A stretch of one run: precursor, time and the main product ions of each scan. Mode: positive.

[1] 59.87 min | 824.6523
MAIN PEAKS [over 25%]: 184.0283 765.6841 824.6527
OTHER PEAKS [up to 25%]: 185.0471 508.6074 555.5615 641.6678 683.7295 726.6420

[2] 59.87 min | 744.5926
MAIN PEAKS [over 25%]: 184.0316
OTHER PEAKS [up to 25%]: 185.0922 406.4147 480.3652 504.4382 603.6900 684.6455 685.6899 686.5757 726.9983

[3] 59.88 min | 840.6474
MAIN PEAKS [over 25%]: 183.9833
OTHER PEAKS [up to 25%]: 518.2717 550.4185 655.6292 717.6040 742.6543 753.6548 781.6577 797.4335 822.8131

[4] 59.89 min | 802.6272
MAIN PEAKS [over 25%]: 184.0600 759.7219
OTHER PEAKS [up to 25%]: 442.2321 463.4285 481.3632 521.3881 661.6830 679.6431 758.9456 784.6774

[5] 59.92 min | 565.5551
MAIN PEAKS [over 25%]: 169.1389 197.2382 239.1834 281.2840 298.1325 299.2544 309.3080 355.3785 547.3947 548.4531

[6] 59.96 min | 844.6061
MAIN PEAKS [over 25%]: 785.6483
OTHER PEAKS [up to 25%]: 184.0359 490.4358 639.3588 659.7347 721.5356 786.6061 801.5419 825.8661 826.8217

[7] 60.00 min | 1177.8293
MAIN PEAKS [over 25%]: 785.9092 792.0951 876.0038 896.0942 1017.7080 1036.6183 1133.7960 1134.5114 1141.9353 1159.8533

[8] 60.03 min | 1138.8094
MAIN PEAKS [over 25%]: 498.4291 1120.9795
OTHER PEAKS [up to 25%]: 577.5651 765.7855 815.7125 955.8896 967.4092 1061.8298 1078.7645 1094.6626

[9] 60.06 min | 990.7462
MAIN PEAKS [over 25%]: 402.1776 567.0684 818.5674 930.6105 931.7888 934.7358 972.1005 972.8986 973.7744 980.9353

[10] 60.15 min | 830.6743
MAIN PEAKS [over 25%]: 184.0652 446.5428 787.7461
OTHER PEAKS [up to 25%]: 428.4290 645.5638 689.6016 771.6342 773.8336 795.4729 812.6610

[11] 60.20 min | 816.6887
MAIN PEAKS [over 25%]: 184.0733
OTHER PEAKS [up to 25%]: 124.9999 185.0769 186.0776

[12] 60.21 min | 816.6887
MAIN PEAKS [over 25%]: 184.0142 184.9969
OTHER PEAKS [up to 25%]: 186.0676 187.1626 631.6184 675.7058 718.5160 757.6799 773.6566 798.6637

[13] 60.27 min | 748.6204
MAIN PEAKS [over 25%]: 183.9919
OTHER PEAKS [up to 25%]: 185.0703 313.3635 479.6515 483.5181 507.3745 537.7667 565.7786 587.5157 712.7870

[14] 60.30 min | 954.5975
MAIN PEAKS [over 25%]: 264.2150 612.5640 630.7552 792.8154 831.6824 896.7509 898.5563 925.2847 935.8077 936.7483

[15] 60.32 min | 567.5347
MAIN PEAKS [over 25%]: 109.1014 227.2656 240.8065 282.2795 283.2816 286.0280 310.3092 311.3149 312.3169 391.8381

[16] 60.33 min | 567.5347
MAIN PEAKS [over 25%]: 511.3158 567.5270
OTHER PEAKS [up to 25%]: 236.0524 246.7236 286.0593 313.2794 323.3629 397.3484 497.5162 545.1773

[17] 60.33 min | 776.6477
MAIN PEAKS [over 25%]: 184.0734
OTHER PEAKS [up to 25%]: 104.1073 125.0000 146.9819 185.0770 186.0777 652.6011

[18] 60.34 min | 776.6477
MAIN PEAKS [over 25%]: 652.6781
OTHER PEAKS [up to 25%]: 184.0143 185.0365 186.1266 733.7194

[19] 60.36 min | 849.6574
MAIN PEAKS [over 25%]: 184.0161 791.6865
OTHER PEAKS [up to 25%]: 536.4011 615.4907 618.8474 667.6863 694.4960 752.6407 804.7690 833.9641

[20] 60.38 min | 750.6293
MAIN PEAKS [over 25%]: 626.6283 627.6819
OTHER PEAKS [up to 25%]: 184.2276 429.2632 582.7081 604.7407 652.5404 691.3899 732.6409 750.6396

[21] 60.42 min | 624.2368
MAIN PEAKS [over 25%]: 149.0449 221.0844 225.0428 239.0950 299.0617
OTHER PEAKS [up to 25%]: 167.0554 281.0510 295.1033 355.0706 369.1220

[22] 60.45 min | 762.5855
MAIN PEAKS [over 25%]: 184.0789
OTHER PEAKS [up to 25%]: 185.0029 367.1878 423.2800 449.4301 478.6964 579.6069 615.8580 638.7214 744.5323

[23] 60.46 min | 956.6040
MAIN PEAKS [over 25%]: 264.3121 614.7042 616.8246 632.7943 794.8793 810.6803 833.6654 897.6122
OTHER PEAKS [up to 25%]: 937.9188 939.0648

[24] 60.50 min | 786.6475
MAIN PEAKS [over 25%]: 184.0455 727.5881
OTHER PEAKS [up to 25%]: 473.3931 503.2068 662.5526 663.7678 697.4841 728.5793 731.2941 769.1514

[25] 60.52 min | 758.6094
MAIN PEAKS [over 25%]: 184.0350
OTHER PEAKS [up to 25%]: 392.1671 506.4994 589.8635 617.7088 632.8684 635.6346 673.1998 684.7721 741.6359

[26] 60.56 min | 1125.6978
MAIN PEAKS [over 25%]: 899.5442 955.5637 1011.6271 1067.8145
OTHER PEAKS [up to 25%]: 843.5292 996.6554 1012.5757 1083.7593 1090.3038 1107.9379

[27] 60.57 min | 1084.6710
MAIN PEAKS [over 25%]: 1067.6970
OTHER PEAKS [up to 25%]: 774.1979 809.5276 828.6428 901.8464 955.7501 1011.7094 1026.1509 1066.9894 1068.3840

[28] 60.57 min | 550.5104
MAIN PEAKS [over 25%]: 184.0729
OTHER PEAKS [up to 25%]: 107.0491 108.0519 145.0277 149.0601 150.0620 270.2410 273.1995 480.3493 532.5161

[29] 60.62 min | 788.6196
MAIN PEAKS [over 25%]: 184.1083 691.4526 733.2711
OTHER PEAKS [up to 25%]: 185.0414 460.4831 505.3310 506.2412 739.4648 757.3718 772.8020

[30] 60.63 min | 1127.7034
MAIN PEAKS [over 25%]: 901.6233 957.5551 1012.6747 1013.7498 1067.8599 1069.8488
OTHER PEAKS [up to 25%]: 956.6239 1011.5735 1068.8781 1109.9073

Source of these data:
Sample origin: Homo sapiens
MS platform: LTQ Orbitrap Velos
Preparation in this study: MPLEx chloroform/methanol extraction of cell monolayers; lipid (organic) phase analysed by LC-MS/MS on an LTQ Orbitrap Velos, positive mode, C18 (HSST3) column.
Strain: Calu-3
Method: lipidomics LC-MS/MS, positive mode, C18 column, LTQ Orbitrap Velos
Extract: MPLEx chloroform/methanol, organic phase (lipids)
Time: 0 h
Treatment: mock infection
Material: cultured lung cells, lipid extract
Dataset: Human Calu-3 cell lipidome response to H1N1
Keywords: omics, lipidomics, H7N9
